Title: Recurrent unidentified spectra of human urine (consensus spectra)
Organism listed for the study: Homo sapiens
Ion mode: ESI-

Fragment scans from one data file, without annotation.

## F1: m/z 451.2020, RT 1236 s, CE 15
m_z = [451.201,80.965];
height = [100,2];

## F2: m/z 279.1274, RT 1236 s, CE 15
m_z = [279.127,151.040,96.960];
height = [100,2,1];

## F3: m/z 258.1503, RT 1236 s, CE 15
m_z = [258.150,228.140];
height = [100,8];

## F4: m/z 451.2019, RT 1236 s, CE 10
m_z = [451.201];
height = [100];

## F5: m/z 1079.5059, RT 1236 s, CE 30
m_z = [540.251,539.248,541.256,542.260,113.022];
height = [100,90,74,22,6];

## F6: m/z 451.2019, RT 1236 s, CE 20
m_z = [451.201,80.965,113.024];
height = [100,19,1];

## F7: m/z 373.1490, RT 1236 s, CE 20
m_z = [305.161];
height = [100];

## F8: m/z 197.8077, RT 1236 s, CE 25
m_z = [162.839,197.808,160.842];
height = [100,49,37];

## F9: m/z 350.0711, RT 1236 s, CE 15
m_z = [350.071,270.114];
height = [100,28];

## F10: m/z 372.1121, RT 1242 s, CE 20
m_z = [372.112,292.155,358.139,113.023];
height = [100,3,1,1];

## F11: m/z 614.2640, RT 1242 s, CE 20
m_z = [614.263,187.006,96.959,479.228,113.023,439.106,175.023,248.095,547.217,535.183];
height = [100,2,2,1,1,1,1,1,1,1];

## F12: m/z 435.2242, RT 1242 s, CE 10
m_z = [435.224,435.130];
height = [100,1];

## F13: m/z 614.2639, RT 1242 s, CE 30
m_z = [614.263,96.959,113.023,187.006,479.228];
height = [100,43,5,4,2];

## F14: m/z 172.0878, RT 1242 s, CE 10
m_z = [172.088,156.057];
height = [100,2];

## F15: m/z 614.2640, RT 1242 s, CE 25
m_z = [614.263,96.959,187.006,479.228,113.023,439.106,175.024,248.095,535.183,411.202,439.071];
height = [100,10,3,3,2,2,1,1,1,1,1];

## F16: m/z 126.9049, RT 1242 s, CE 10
m_z = [126.905,127.015,126.031,126.881,127.076,125.873,127.113,127.051];
height = [100,16,13,2,1,1,1,1];

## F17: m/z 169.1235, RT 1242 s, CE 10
m_z = [169.123,168.836,169.087,168.990,169.066,169.051];
height = [100,10,6,3,3,1];

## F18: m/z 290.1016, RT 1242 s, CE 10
m_z = [222.114,290.102];
height = [100,76];

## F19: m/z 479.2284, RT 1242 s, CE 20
m_z = [479.228];
height = [100];

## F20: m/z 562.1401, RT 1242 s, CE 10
m_z = [562.139,502.118,354.066,175.025];
height = [100,2,1,1];

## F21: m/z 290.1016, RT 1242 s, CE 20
m_z = [222.114];
height = [100];

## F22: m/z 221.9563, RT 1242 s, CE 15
m_z = [221.956,74.025,93.034,121.102];
height = [100,2,1,1];

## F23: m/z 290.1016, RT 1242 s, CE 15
m_z = [222.114,290.102];
height = [100,9];

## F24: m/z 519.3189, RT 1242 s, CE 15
m_z = [519.318,473.171,175.025,113.024,193.035];
height = [100,3,1,1,1];

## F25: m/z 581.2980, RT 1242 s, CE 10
m_z = [581.297,237.111];
height = [100,1];

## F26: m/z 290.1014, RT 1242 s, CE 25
m_z = [222.114,74.025];
height = [100,9];

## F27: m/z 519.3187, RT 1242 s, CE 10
m_z = [519.318,473.171,175.025];
height = [100,1,1];

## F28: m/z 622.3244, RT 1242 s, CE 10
m_z = [622.323];
height = [100];

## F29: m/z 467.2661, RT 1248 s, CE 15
m_z = [467.265,399.164,113.024];
height = [100,1,1];

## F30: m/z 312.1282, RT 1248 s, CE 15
m_z = [312.128,312.183,312.161,312.225];
height = [100,4,2,1];

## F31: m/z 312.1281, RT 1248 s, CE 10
m_z = [312.128,312.183,312.161,312.224];
height = [100,4,3,1];

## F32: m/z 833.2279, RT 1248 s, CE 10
m_z = [833.227,405.118,603.132,657.194,175.023,427.100,604.136,406.122,113.023,658.198,373.038,193.034,445.111,427.195];
height = [100,24,21,13,8,7,4,4,3,3,2,2,1,1];

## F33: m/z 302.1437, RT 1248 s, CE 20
m_z = [302.143,182.118,80.965];
height = [100,1,1];

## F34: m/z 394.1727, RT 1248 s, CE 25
m_z = [61.988,331.177,113.024,312.160];
height = [100,45,5,5];

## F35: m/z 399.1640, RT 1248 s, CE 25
m_z = [331.176,332.180];
height = [100,5];

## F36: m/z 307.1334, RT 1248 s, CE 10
m_z = [307.134,306.996,307.190,307.030];
height = [100,3,1,1];

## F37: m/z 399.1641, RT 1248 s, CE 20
m_z = [331.176,399.164,332.180];
height = [100,8,5];

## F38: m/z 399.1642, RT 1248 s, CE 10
m_z = [399.164,331.177,332.180];
height = [100,34,2];

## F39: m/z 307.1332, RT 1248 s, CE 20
m_z = [307.133,124.007,227.038,159.139,121.029];
height = [100,13,1,1,1];

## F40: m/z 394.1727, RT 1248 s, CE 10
m_z = [61.988,331.177,394.172];
height = [100,64,8];

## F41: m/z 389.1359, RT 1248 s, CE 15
m_z = [389.135,331.177,113.024,213.150,175.025,321.183];
height = [100,25,3,2,2,1];

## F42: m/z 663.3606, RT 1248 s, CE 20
m_z = [331.176];
height = [100];

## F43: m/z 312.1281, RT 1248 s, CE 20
m_z = [312.128,297.138,124.007];
height = [100,1,1];

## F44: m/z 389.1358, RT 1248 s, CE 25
m_z = [331.177,389.136,113.024,75.009];
height = [100,20,5,4];

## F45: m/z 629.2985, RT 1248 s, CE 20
m_z = [331.177];
height = [100];

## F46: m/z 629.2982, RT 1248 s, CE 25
m_z = [331.177];
height = [100];

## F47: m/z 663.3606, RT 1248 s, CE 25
m_z = [331.176];
height = [100];

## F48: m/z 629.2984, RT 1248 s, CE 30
m_z = [331.177];
height = [100];

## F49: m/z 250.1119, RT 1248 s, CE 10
m_z = [250.112];
height = [100];

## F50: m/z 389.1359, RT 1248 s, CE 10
m_z = [389.136,331.177,113.024,175.025,213.150,193.035];
height = [100,3,1,1,1,1];

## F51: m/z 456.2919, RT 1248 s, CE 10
m_z = [456.291,378.244];
height = [100,11];
